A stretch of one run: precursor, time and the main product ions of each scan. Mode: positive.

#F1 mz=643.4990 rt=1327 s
378.2816,"6"
445.3136,"11"
475.2937,"5"
490.3621,"5"
501.2998,"3"
531.3427,"100"
557.4231,"20"
613.5059,"5"
625.5229,"3"

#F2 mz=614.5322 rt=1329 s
140.1470,"4"
460.4852,"9"
475.4498,"28"
501.5014,"8"
502.4750,"100"
503.4499,"6"
599.6099,"3"

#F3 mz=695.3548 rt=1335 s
283.3083,"9"
300.1297,"6"
307.3109,"15"
308.3304,"6"
311.3824,"7"
503.6042,"5"
510.4781,"4"
560.8854,"4"
583.2896,"3"
635.5727,"13"
639.3279,"8"
650.4728,"4"
656.8767,"3"
659.8494,"6"
677.7335,"23"
678.6054,"100"
686.5543,"16"
687.2007,"36"

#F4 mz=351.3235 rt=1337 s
109.0821,"14"
123.1504,"8"
127.0476,"12"
137.1132,"5"
151.1570,"19"
163.1736,"5"
191.1161,"13"
207.2516,"5"
239.1934,"64"
267.2041,"5"
277.2991,"4"
291.2224,"4"
293.3007,"15"
295.1974,"11"
305.2697,"5"
315.2932,"11"
333.2967,"100"
334.2968,"7"

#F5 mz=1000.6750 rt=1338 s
99.0434,"4"
133.0854,"4"
171.1374,"22"
199.1687,"3"
227.1998,"26"
309.2775,"100"

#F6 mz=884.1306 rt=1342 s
339.9793,"16"
510.1216,"100"
528.0965,"20"
854.1877,"4"
866.5885,"4"
867.2716,"13"

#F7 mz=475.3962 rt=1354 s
321.2628,"12"
363.2754,"37"
364.2950,"6"
401.2625,"3"
403.4106,"4"
419.2329,"100"
457.3831,"8"
460.4026,"10"
466.4618,"5"

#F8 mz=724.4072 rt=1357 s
309.2890,"30"
310.3702,"32"
364.3210,"19"
539.4732,"20"
637.3530,"21"
638.2985,"57"
661.5052,"20"
664.6666,"20"
665.5704,"30"
666.5455,"20"
688.8008,"40"
689.6670,"29"
690.5303,"18"
692.4488,"21"
705.7737,"18"
706.6146,"99"
707.5722,"84"
715.5645,"100"

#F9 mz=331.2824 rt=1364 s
149.1516,"6"
163.0549,"4"
177.1578,"4"
191.1215,"21"
205.1904,"4"
219.1081,"4"
233.1126,"4"
257.2262,"4"
261.1824,"3"
275.0800,"4"
285.1808,"3"
313.2946,"100"
314.2851,"18"

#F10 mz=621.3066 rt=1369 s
322.2655,"8"
353.2013,"10"
565.2614,"100"
566.2557,"25"
603.4840,"6"
612.1884,"4"
612.9680,"3"

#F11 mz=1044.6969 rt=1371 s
309.2641,"51"
719.4078,"4"
983.6832,"4"
984.6969,"5"
1027.1277,"16"
1027.7511,"100"

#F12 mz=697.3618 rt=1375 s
133.0855,"10"
283.2633,"5"
309.2774,"100"
310.2810,"81"

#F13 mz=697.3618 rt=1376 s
309.3203,"27"
310.2936,"21"
323.3652,"7"
610.4929,"5"
637.4440,"10"
638.4719,"4"
639.4035,"12"
655.3798,"4"
678.6935,"5"
679.6457,"53"
680.5700,"100"

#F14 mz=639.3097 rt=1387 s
582.5145,"28"
583.3159,"100"
611.3887,"14"

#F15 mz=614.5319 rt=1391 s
140.1025,"4"
460.4112,"12"
475.4249,"28"
476.4117,"4"
501.5160,"10"
502.4217,"100"
503.4067,"15"
596.5185,"19"
597.4905,"6"
599.5292,"3"

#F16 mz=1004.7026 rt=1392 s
133.0855,"10"
309.2775,"100"

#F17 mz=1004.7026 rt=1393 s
309.2651,"54"
335.2844,"4"
353.2731,"6"
441.3129,"6"
679.4152,"4"
987.6857,"100"

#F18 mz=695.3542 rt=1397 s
369.2064,"6"
583.5566,"5"
595.5380,"3"
635.5007,"40"
637.4592,"7"
638.7339,"3"
639.3751,"29"
650.4597,"4"
660.4491,"3"
665.2537,"5"
676.8783,"4"
677.6034,"24"
678.5797,"100"
679.5370,"4"
687.0226,"61"

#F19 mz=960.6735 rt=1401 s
309.2741,"50"
335.3240,"3"
353.2728,"6"
441.2785,"6"
899.6852,"3"
900.7040,"5"
943.6697,"100"

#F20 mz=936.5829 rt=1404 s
127.8579,"35"
184.0718,"97"
199.1338,"86"
258.1107,"33"
283.0194,"76"
289.7401,"37"
300.2878,"100"
309.2760,"51"
361.8109,"43"
454.3057,"33"
618.6645,"32"
644.5947,"36"
672.9702,"35"
681.3156,"35"
716.3044,"36"
751.6380,"34"
761.9807,"42"
794.6498,"40"

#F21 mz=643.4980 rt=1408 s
140.1065,"44"
291.1919,"13"
376.2444,"4"
377.2517,"22"
378.2590,"15"
402.2599,"4"
403.3161,"5"
417.3200,"6"
430.2907,"8"
445.3139,"100"
475.3112,"13"
489.3767,"21"
490.3838,"7"
501.3768,"7"
529.4443,"6"
531.3722,"11"
557.4381,"31"
643.4943,"13"

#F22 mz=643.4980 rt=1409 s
378.2739,"18"
445.4030,"11"
475.3386,"16"
488.4844,"4"
490.3817,"35"
501.4344,"5"
516.3162,"6"
531.3683,"100"
556.6003,"4"
557.4602,"79"
570.5524,"4"
587.5057,"23"
613.5046,"31"
625.5007,"14"
626.5152,"36"
634.8772,"11"

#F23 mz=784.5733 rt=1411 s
309.2794,"47"
766.9071,"11"
767.6277,"100"

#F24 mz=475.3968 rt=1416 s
209.1769,"4"
321.2807,"29"
322.3699,"5"
363.2776,"98"
364.3146,"18"
403.3386,"8"
419.2025,"100"
420.3001,"6"
457.4120,"6"
460.4309,"22"
461.4848,"8"

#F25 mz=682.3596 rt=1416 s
393.0853,"3"
525.1790,"16"
581.2405,"100"
637.3033,"50"

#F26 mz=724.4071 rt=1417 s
297.3306,"13"
309.3093,"64"
310.3596,"31"
364.3043,"13"
474.3554,"9"
615.3592,"11"
638.1995,"59"
661.1043,"19"
664.5861,"10"
665.5950,"10"
668.3739,"10"
679.4545,"29"
688.6345,"16"
689.5547,"16"
705.7139,"10"
706.6052,"59"
707.5009,"100"
715.7356,"26"

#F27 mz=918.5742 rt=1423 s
133.0852,"4"
147.1160,"5"
171.1370,"4"
227.2001,"5"
309.2773,"43"
310.2811,"37"
311.2842,"13"
337.0225,"19"
393.0848,"29"
469.1148,"8"
525.1781,"53"
581.2404,"100"
637.3035,"8"
918.5800,"40"

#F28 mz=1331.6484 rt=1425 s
677.3820,"61"
695.2650,"52"
703.5410,"70"
899.8982,"30"
997.9926,"57"
1131.0300,"65"
1139.6969,"28"
1169.8535,"47"
1171.8036,"47"
1227.4606,"33"
1259.0157,"37"
1274.4127,"34"
1295.8383,"60"
1296.6859,"47"
1297.8486,"37"
1302.9033,"100"
1312.5327,"50"
1313.8698,"82"

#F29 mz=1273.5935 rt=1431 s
125.0220,"4"
188.2085,"4"
198.7977,"5"
525.1763,"23"
568.6025,"5"
581.2402,"100"
590.1084,"4"
597.4969,"5"
601.2798,"4"
637.3059,"21"

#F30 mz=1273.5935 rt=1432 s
525.1642,"13"
581.2491,"40"
637.3270,"100"

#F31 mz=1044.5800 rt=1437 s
227.2427,"14"
283.2884,"9"
309.3358,"18"
408.4155,"5"
609.4530,"3"
719.4647,"4"
741.5634,"5"
759.4282,"7"
877.6525,"7"
983.7967,"4"
1009.6000,"13"
1026.8169,"20"
1027.6595,"100"

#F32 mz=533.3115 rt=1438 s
361.2617,"6"
377.3181,"6"
379.3859,"5"
392.4043,"11"
405.3162,"7"
419.4243,"17"
420.3193,"55"
421.3224,"35"
445.4411,"8"
473.3535,"10"
475.4043,"12"
477.4883,"5"
487.4370,"6"
497.4983,"10"
514.5406,"12"
515.4257,"100"
516.3752,"23"
524.7147,"11"

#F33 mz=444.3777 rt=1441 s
123.1354,"7"
125.1096,"7"
207.1506,"9"
257.2734,"8"
311.3423,"12"
318.2759,"34"
321.2029,"8"
333.3434,"19"
347.3059,"9"
381.2972,"15"
388.4553,"28"
389.2773,"21"
399.3917,"13"
409.4350,"16"
414.3832,"9"
426.4196,"81"
427.3766,"100"
435.1991,"8"

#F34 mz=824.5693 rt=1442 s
227.2069,"3"
309.3075,"31"
807.0431,"10"
807.6916,"100"

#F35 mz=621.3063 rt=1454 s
415.2047,"3"
509.2978,"3"
565.2925,"100"
566.2988,"25"
603.5359,"6"
612.3481,"7"

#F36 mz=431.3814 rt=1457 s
95.0801,"6"
149.0764,"6"
163.1561,"11"
173.1462,"26"
191.1519,"6"
198.1953,"9"
209.1804,"12"
226.1986,"7"
227.1676,"4"
228.1940,"18"
244.0979,"100"
373.2954,"4"
375.2083,"46"
376.2808,"5"
386.1685,"7"
403.3806,"4"
413.2986,"37"
414.3036,"9"

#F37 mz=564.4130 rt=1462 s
309.2842,"7"
480.3510,"100"
481.2489,"6"
508.3526,"44"
546.5627,"9"
547.4183,"34"

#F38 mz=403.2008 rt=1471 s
277.1924,"3"
281.3158,"3"
283.3079,"4"
291.1362,"7"
329.2532,"6"
345.3781,"3"
347.1458,"100"
348.1398,"4"
385.3380,"30"
386.2839,"4"

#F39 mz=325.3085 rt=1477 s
95.0849,"89"
97.1005,"51"
99.0799,"20"
107.0850,"23"
109.1007,"100"
111.0799,"16"
111.1163,"39"
121.1006,"38"
123.1163,"100"
135.0798,"25"
135.1164,"30"
137.1320,"42"
139.1114,"16"
149.1319,"29"
151.1475,"30"
163.1476,"26"
165.1633,"19"
325.3062,"93"

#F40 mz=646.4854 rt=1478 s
422.4183,"7"
431.2606,"4"
432.4332,"6"
475.4213,"7"
492.3848,"8"
517.5365,"9"
518.4575,"34"
534.4039,"100"
535.4357,"11"
541.5640,"7"
560.4861,"6"
585.6266,"9"
599.5256,"19"
600.5775,"8"
628.5085,"11"
629.5267,"7"
631.5208,"19"
637.7123,"7"

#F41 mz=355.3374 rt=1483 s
111.0862,"4"
239.2661,"4"
267.1748,"4"
299.2404,"13"
319.3253,"5"
320.3302,"33"
326.3976,"5"
327.3771,"12"
336.7619,"4"
337.4056,"53"
338.3668,"100"

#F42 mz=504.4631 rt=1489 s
140.1118,"6"
141.1367,"5"
363.3685,"12"
364.3745,"37"
365.3669,"18"
390.4092,"33"
391.3989,"100"
392.3755,"45"
443.2917,"14"
459.2439,"9"
461.3319,"12"
486.4185,"7"

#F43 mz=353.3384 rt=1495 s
95.0957,"35"
109.1127,"76"
111.1488,"32"
123.1471,"67"
125.1205,"23"
127.0984,"18"
137.1527,"45"
151.1588,"89"
165.1358,"45"
179.1967,"25"
191.1871,"46"
193.2174,"80"
207.2052,"16"
233.2841,"20"
275.2997,"18"
309.3431,"26"
317.3661,"79"
335.3329,"100"

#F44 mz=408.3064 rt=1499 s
109.1458,"4"
123.0721,"5"
220.1404,"11"
221.1580,"49"
222.1471,"13"
248.0284,"4"
249.1672,"16"
250.1492,"55"
266.1412,"34"
334.3136,"4"
350.3213,"9"
352.2552,"5"
362.3209,"35"
363.3369,"14"
389.3741,"14"
390.3589,"59"
391.3075,"100"
406.2928,"18"

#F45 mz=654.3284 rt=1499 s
133.0852,"9"
140.1429,"75"
283.2621,"56"
295.1935,"15"
309.2776,"42"
310.2810,"44"
311.2839,"33"
389.2879,"11"
460.4121,"19"
486.4254,"100"
500.4400,"9"
515.4281,"37"
541.4423,"11"
542.4392,"71"
582.5189,"81"
597.2718,"17"
598.2759,"25"
639.5402,"28"

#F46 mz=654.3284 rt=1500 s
486.4761,"8"
500.4921,"3"
515.4575,"6"
542.4698,"24"
582.5596,"6"
598.4267,"4"
637.3353,"100"
639.6029,"4"

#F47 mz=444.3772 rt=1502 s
257.2443,"9"
318.2945,"14"
328.3166,"6"
329.2429,"6"
353.2723,"6"
355.9150,"6"
367.1031,"6"
381.3923,"17"
386.7146,"8"
388.2474,"18"
389.2507,"27"
398.1922,"11"
399.3084,"7"
408.3181,"7"
409.3693,"11"
426.3613,"78"
427.3079,"51"
444.3779,"100"

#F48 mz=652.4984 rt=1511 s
309.3148,"33"
594.4679,"3"
597.2991,"9"
635.4547,"100"

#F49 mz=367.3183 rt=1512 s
95.0849,"4"
109.1007,"4"
123.1164,"4"
326.3406,"15"
340.3561,"100"
350.3050,"9"
367.3145,"5"

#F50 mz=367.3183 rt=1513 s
228.1768,"10"
309.2960,"4"
312.2430,"4"
326.4048,"6"
340.3893,"100"
350.3602,"48"
351.4053,"6"

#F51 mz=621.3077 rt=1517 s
565.3027,"100"
566.2589,"22"
603.5007,"6"
612.2472,"11"

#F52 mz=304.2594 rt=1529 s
135.0419,"17"
139.1808,"4"
149.1204,"9"
151.1236,"6"
163.1544,"6"
165.1685,"13"
175.0915,"17"
177.1978,"6"
193.1797,"6"
203.2149,"5"
206.1159,"7"
248.2757,"4"
260.8445,"4"
269.1085,"5"
276.1507,"4"
286.2313,"24"
287.1757,"35"
304.2561,"100"

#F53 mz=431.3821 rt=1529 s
109.1007,"5"
123.0800,"7"
123.1162,"5"
137.1320,"3"
149.0599,"3"
311.2932,"82"
312.2969,"100"
315.2279,"6"
343.0140,"3"

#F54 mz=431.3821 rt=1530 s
149.1671,"7"
163.1171,"10"
173.1169,"25"
181.1575,"6"
191.1398,"7"
198.2052,"7"
209.2071,"13"
226.1942,"8"
227.1336,"6"
228.1729,"29"
244.0967,"100"
272.3209,"5"
311.3140,"62"
312.3019,"74"
375.1479,"11"
403.3246,"6"
413.3042,"36"
414.2482,"8"

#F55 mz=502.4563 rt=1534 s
140.1080,"7"
251.2031,"3"
363.3360,"48"
389.3539,"9"
390.3582,"100"

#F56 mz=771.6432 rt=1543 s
194.9748,"11"
459.4365,"10"
549.0768,"11"
599.6212,"9"
659.6637,"32"
660.5932,"16"
677.5470,"10"
684.5332,"10"
712.8764,"9"
713.6442,"13"
735.6127,"17"
736.5276,"100"
739.6827,"15"
752.1595,"12"
753.6384,"57"
754.6878,"58"
755.6165,"16"
762.5421,"16"

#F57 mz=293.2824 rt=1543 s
95.0849,"16"
97.0643,"10"
97.1007,"15"
107.0851,"10"
109.1007,"25"
111.1164,"12"
121.1007,"14"
123.1164,"28"
125.0956,"15"
135.1165,"8"
137.1322,"14"
139.1114,"8"
149.1321,"13"
151.1475,"9"
167.1426,"19"
191.1790,"16"
275.2726,"15"
293.2806,"100"

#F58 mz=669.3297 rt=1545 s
181.0255,"9"
245.0931,"3"
301.1552,"8"
313.1188,"8"
369.1812,"69"
501.1422,"3"
557.2047,"34"
613.2664,"100"
669.3287,"41"

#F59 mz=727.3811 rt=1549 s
133.0853,"35"
177.1105,"10"
187.0568,"4"
220.0594,"4"
224.8297,"5"
309.2788,"8"
337.3111,"4"
351.9665,"4"
369.1801,"27"
413.6706,"5"
432.7016,"4"
469.5369,"4"
486.3999,"5"
544.3911,"5"
557.2037,"11"
613.2661,"85"
669.3282,"100"
682.4877,"9"

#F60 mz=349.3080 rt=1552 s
123.1128,"5"
124.1488,"3"
208.2420,"4"
224.2372,"6"
238.1411,"4"
252.2768,"7"
266.2196,"6"
276.2641,"4"
292.2980,"8"
314.3628,"8"
332.3277,"57"
333.3113,"100"
333.9538,"3"

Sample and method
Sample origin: Homo sapiens
Instrument: LTQ Orbitrap Velos
Sample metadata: extract: MPLEx chloroform phase (lipids); material: primary human microvascular endothelial cells; method: lipidomics, positive mode, HSS T3 column, LTQ Orbitrap Velos; time: 36 h; treatment: icMERS-CoV infection
Data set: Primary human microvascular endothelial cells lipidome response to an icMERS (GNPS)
